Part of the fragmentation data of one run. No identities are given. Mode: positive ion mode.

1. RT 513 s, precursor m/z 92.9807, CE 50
vs over 60%: 40.7239,43.1549,48.4379,48.8995,48.9244,58.2892,70.3395

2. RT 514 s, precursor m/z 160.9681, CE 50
vs over 60%: 40.5068,64.4688,64.8350,69.4653,127.1914,158.0598

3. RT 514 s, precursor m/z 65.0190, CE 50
vs over 60%: 40.0295,41.1053,41.1599,41.8581,41.9813,43.2138,43.9959,45.0554,45.3670,49.7878,50.2890,51.2750,51.3248,51.3387,51.4221,53.0764,53.4914,56.7168,56.9079,57.0543,58.1020,60.0196,60.2689,61.2275

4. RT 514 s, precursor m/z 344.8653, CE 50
vs over 60%: 80.9479,82.9453
s 25 to 60%: 72.5509,195.1440

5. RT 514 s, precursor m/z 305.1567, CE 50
vs over 60%: 91.0542,305.1564
s 25 to 60%: 58.0652,92.0577
m 5 to 25%: 79.8689

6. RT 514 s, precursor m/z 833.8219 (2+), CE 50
vs over 60%: 170.2879,272.0686,522.4206,676.8479

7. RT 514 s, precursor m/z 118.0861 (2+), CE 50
vs over 60%: 72.0807,118.0862
m 5 to 25%: 55.0543,59.0732,61.9921,85.5932,123.1962,138.7166,169.0422

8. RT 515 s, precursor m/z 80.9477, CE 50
vs over 60%: 80.9477
m 5 to 25%: 47.2184
w up to 5%: 41.1855,49.8117,60.3046

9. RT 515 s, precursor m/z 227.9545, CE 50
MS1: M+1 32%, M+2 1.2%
vs over 60%: 90.9765
s 25 to 60%: 91.9799
m 5 to 25%: 96.1342

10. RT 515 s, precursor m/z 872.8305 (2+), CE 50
vs over 60%: 226.9510,1116.1920,1517.7469
s 25 to 60%: 212.1156,235.4862,662.3272

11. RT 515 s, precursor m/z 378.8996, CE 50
vs over 60%: 60.8908,211.2322

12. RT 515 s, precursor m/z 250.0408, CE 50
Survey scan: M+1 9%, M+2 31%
vs over 60%: 235.0170,250.0409
s 25 to 60%: 136.0869
m 5 to 25%: 135.0798,225.2856

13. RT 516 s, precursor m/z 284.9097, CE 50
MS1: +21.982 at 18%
vs over 60%: 80.9479
s 25 to 60%: 85.7997,134.5406,282.5078
m 5 to 25%: 73.5292,85.6219

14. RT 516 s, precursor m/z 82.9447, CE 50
vs over 60%: 42.0338
m 5 to 25%: 82.9451

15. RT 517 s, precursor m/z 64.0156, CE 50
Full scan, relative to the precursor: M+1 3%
vs over 60%: 64.0157
m 5 to 25%: 40.3610,40.8349

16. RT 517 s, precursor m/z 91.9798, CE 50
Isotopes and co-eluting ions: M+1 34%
vs over 60%: 49.7158,81.8616,84.2253

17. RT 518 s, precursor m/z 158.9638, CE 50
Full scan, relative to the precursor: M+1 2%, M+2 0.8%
vs over 60%: 90.9766
m 5 to 25%: 72.0809,98.9086

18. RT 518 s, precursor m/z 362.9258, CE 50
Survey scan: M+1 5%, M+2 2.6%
vs over 60%: 90.9765
s 25 to 60%: 158.9639
w up to 5%: 57.4651,65.1272,76.3083,200.2953

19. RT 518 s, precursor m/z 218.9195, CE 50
vs over 60%: 82.9449
s 25 to 60%: 90.9766
m 5 to 25%: 52.1929,54.8872,112.0295

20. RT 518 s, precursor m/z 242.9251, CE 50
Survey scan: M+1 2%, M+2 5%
vs over 60%: 61.9748,65.4006,127.0727,142.5333,192.1298

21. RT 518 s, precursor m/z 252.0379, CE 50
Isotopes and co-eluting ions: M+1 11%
vs over 60%: 237.0159,252.0384
s 25 to 60%: 135.0789,136.0877

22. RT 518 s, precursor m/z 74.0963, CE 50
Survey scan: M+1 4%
vs over 60%: 74.0964
m 5 to 25%: 46.0651

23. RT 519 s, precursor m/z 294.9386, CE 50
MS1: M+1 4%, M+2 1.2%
vs over 60%: 90.9765
m 5 to 25%: 52.6287,54.4190,59.2014,98.6838,156.6593,241.6784

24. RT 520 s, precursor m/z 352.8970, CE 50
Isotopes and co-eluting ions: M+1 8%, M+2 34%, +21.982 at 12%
vs over 60%: 80.9476,90.9768
m 5 to 25%: 84.0239,106.7771

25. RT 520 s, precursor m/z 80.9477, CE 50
vs over 60%: 80.9480
s 25 to 60%: 46.1667,53.1968,63.9515

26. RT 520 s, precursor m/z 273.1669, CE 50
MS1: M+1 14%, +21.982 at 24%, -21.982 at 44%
vs over 60%: 180.0803,273.1655
s 25 to 60%: 73.4067,94.5055,99.9651,118.3846,131.2875,251.5453

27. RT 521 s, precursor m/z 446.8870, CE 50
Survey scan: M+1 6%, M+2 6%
vs over 60%: 60.9991,146.1232,183.9631,184.8894

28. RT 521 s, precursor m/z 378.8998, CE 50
vs over 60%: 60.7307,73.7081,83.3811,169.1460,247.0290,262.9669

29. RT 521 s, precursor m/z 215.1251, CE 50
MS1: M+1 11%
vs over 60%: 215.1248
s 25 to 60%: 53.5117,56.6844,60.0424,72.8490,92.6354

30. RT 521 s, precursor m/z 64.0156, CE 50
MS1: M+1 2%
vs over 60%: 41.3531,43.3664,64.0157
s 25 to 60%: 40.2385

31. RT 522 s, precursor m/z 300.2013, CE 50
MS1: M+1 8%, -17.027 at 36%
vs over 60%: 64.0038,216.2456

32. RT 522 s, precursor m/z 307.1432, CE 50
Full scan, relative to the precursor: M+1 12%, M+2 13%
vs over 60%: 90.9767,101.8643,187.0531,261.1367
s 25 to 60%: 57.9918,64.0963,121.0131

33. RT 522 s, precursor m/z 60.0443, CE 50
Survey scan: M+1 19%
vs over 60%: 60.0444
s 25 to 60%: 43.0178
w up to 5%: 40.0793,41.8212,42.0338,55.6365

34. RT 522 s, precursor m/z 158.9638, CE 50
vs over 60%: 72.0809,90.9769
s 25 to 60%: 44.0495,45.9095,128.9556

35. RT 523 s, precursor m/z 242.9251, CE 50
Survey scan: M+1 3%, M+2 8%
vs over 60%: 51.1173,72.2599,76.4177,85.1889,115.4200,155.4492,197.3171,217.1644

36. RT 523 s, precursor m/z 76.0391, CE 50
vs over 60%: 53.4398

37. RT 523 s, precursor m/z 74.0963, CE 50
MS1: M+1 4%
vs over 60%: 74.0964
m 5 to 25%: 46.0651

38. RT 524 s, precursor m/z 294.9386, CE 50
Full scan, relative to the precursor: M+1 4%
vs over 60%: 90.9770
s 25 to 60%: 110.3452,112.7583,180.3936,217.5099,259.4675

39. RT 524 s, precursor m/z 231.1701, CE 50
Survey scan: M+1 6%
vs over 60%: 84.0805,231.1686
s 25 to 60%: 57.8274,83.2940

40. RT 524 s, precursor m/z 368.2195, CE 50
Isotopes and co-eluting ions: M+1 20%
vs over 60%: 66.5265,74.7343,80.9983,129.8744,196.6282,204.2980,271.3440

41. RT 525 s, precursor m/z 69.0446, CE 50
vs over 60%: 69.0446
m 5 to 25%: 44.1284,50.7890,51.2256

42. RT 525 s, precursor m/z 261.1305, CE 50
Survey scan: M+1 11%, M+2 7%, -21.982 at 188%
vs over 60%: 261.1313
s 25 to 60%: 84.0443,86.0965,224.1191

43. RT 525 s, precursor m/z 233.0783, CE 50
vs over 60%: 96.9221
s 25 to 60%: 52.4033,56.5474,62.8041,73.7477,85.5748,110.1792

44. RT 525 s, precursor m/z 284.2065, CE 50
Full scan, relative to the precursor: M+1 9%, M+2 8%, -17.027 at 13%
vs over 60%: 53.4081,61.8176,70.2105,207.7337,213.9278

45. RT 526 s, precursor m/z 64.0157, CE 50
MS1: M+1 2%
vs over 60%: 46.1453,53.1306,55.9694,55.9735

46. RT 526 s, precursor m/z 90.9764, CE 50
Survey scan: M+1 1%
vs over 60%: 42.3885,55.7748,84.9140

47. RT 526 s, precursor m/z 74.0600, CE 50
vs over 60%: 46.0650
m 5 to 25%: 74.0604

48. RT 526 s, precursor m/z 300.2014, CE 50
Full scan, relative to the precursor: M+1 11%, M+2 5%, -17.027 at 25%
vs over 60%: 57.2219,63.7613,66.0942,67.2600,89.0596,109.2944

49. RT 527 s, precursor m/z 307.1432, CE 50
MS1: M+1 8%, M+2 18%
vs over 60%: 60.3672,63.0394,64.7304,88.4648,104.5454,253.5842,261.1351

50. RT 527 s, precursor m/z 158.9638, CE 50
vs over 60%: 72.0807,90.9764
s 25 to 60%: 44.0494,66.0690

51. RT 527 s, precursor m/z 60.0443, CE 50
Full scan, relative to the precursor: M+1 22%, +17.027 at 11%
vs over 60%: 60.0443
s 25 to 60%: 43.0178
w up to 5%: 42.0337,43.1052,54.8842

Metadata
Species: Homo sapiens (uninfected)
MS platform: Thermo Orbitrap Exploris 240
Run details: time: 8 h; health: uninfected; material: red blood cells; treatment: vehicle (DMSO); chromatography: HILIC; Atlantis Premier BEH Z-HILIC (100 x 2.1mm, 1.7um)
Data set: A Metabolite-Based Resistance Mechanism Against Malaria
